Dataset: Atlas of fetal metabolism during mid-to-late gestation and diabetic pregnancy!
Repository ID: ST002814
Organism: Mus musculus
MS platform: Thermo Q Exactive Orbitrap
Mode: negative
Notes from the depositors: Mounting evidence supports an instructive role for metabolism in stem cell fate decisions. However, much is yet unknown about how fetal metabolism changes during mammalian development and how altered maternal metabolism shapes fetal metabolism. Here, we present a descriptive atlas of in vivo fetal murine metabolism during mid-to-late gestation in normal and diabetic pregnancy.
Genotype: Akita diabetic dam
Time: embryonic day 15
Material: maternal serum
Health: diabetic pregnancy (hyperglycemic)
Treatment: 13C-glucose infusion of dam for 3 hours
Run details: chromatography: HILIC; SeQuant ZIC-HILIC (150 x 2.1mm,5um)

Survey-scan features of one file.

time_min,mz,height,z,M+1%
5.19,636.1946,3.0e4,-,-
5.19,447.0892,2.9e4,-,-
5.19,647.1332,2.8e4,-,-
5.19,203.0020,2.8e4,-,-
5.19,158.0443,2.3e4,-,-
5.19,229.1066,2.0e4,-,-
5.19,126.9939,2.0e4,-,-
5.25,199.0764,1.0e5,-,-
5.25,389.0839,9.7e4,-,-
5.25,132.1013,8.3e4,-,-
5.25,298.9620,5.7e4,-,-
5.25,297.0134,5.7e4,-,-
5.25,203.1135,5.7e4,-,-
5.25,441.0810,4.5e4,-,-
5.25,398.9733,4.5e4,-,-
5.25,716.2037,4.3e4,-,-
5.25,602.1955,4.2e4,-,-
5.25,217.0201,4.1e4,-,-
5.25,393.0789,3.9e4,-,-
5.25,182.9979,2.7e4,-,-
5.25,399.1945,2.4e4,-,-
5.25,200.0016,2.4e4,-,-
5.25,203.0543,2.3e4,-,-
5.29,410.1237,4.7e5,-,-
5.29,80.9727,2.2e5,-,-
5.29,259.1288,2.1e5,-,-
5.29,199.0552,1.7e5,-,-
5.29,643.0886,1.2e5,-,-
5.29,199.0211,1.1e5,-,-
5.29,437.0365,1.1e5,-,-
5.29,78.9570,7.6e4,-,-
5.29,130.0493,7.2e4,-,-
5.29,425.0772,6.3e4,-,-
5.29,459.1728,4.5e4,-,-
5.29,182.9796,4.3e4,-,-
5.29,204.0786,4.2e4,-,-
5.29,417.0646,4.0e4,-,-
5.29,326.9488,3.4e4,-,-
5.29,359.1232,2.9e4,-,-
5.29,121.0490,2.9e4,-,-
5.29,510.0433,2.7e4,-,-
5.29,230.9850,2.7e4,-,-
5.29,154.0494,2.2e4,-,-
5.29,536.1262,1.9e4,-,-
5.29,118.9025,1.5e4,-,-
5.34,199.0671,5.0e5,1,6
5.34,199.0457,3.5e5,-,-
5.34,199.0089,2.8e5,-,-
5.34,477.0577,2.7e5,1,13
5.34,399.1643,1.5e5,-,-
5.34,102.0180,8.7e4,-,-
5.34,398.8760,8.6e4,-,-
5.34,502.0576,6.5e4,-,-
5.34,293.1131,6.1e4,-,-
5.34,347.0165,5.3e4,-,-
5.34,511.0398,5.3e4,-,-
5.34,167.0335,4.2e4,-,-
5.34,184.9510,3.6e4,-,-
5.34,331.5761,3.2e4,-,-
5.34,224.0815,3.2e4,-,-
5.34,182.9461,3.1e4,-,-
5.34,403.0118,2.9e4,-,-
5.34,137.0259,2.6e4,-,-
5.34,125.0050,2.4e4,-,-
5.34,631.1782,2.4e4,-,-
5.34,167.0522,2.2e4,-,-
5.34,129.9986,1.9e4,-,-
5.39,199.1101,4.8e5,-,-
5.39,633.1732,2.7e5,-,-
5.39,406.0702,1.9e5,-,-
5.39,197.0804,1.9e5,1,14
5.39,399.1021,1.5e5,-,-
5.39,399.2915,1.4e5,1,12
5.39,607.1107,1.4e5,1,22
5.39,187.0595,1.4e5,1,14
5.39,182.9875,1.3e5,-,-
5.39,599.1248,1.1e5,-,-
5.39,629.0928,1.1e5,1,22
5.39,199.0514,1.0e5,-,-
5.39,843.1329,7.3e4,-,-
5.39,613.1515,7.1e4,-,-
5.39,459.0475,6.9e4,-,-
5.39,99.7706,6.0e4,-,-
5.39,632.1499,5.9e4,-,-
5.39,203.0292,5.4e4,-,-
5.39,125.9931,5.1e4,-,-
5.39,547.0603,5.1e4,-,-
5.39,224.0366,4.2e4,-,-
5.39,829.1368,3.8e4,-,-
5.39,399.0280,3.6e4,-,-
5.39,810.2121,3.4e4,-,-
5.39,102.0366,3.4e4,-,-
5.39,497.0576,2.8e4,-,-
5.39,261.1484,2.5e4,-,-
5.39,485.0436,2.5e4,-,-
5.39,854.1747,2.4e4,-,-
5.39,589.0167,2.3e4,-,-
5.39,190.0705,1.8e4,-,-
5.44,242.0770,2.3e5,1,14
5.44,610.1676,1.8e5,1,25
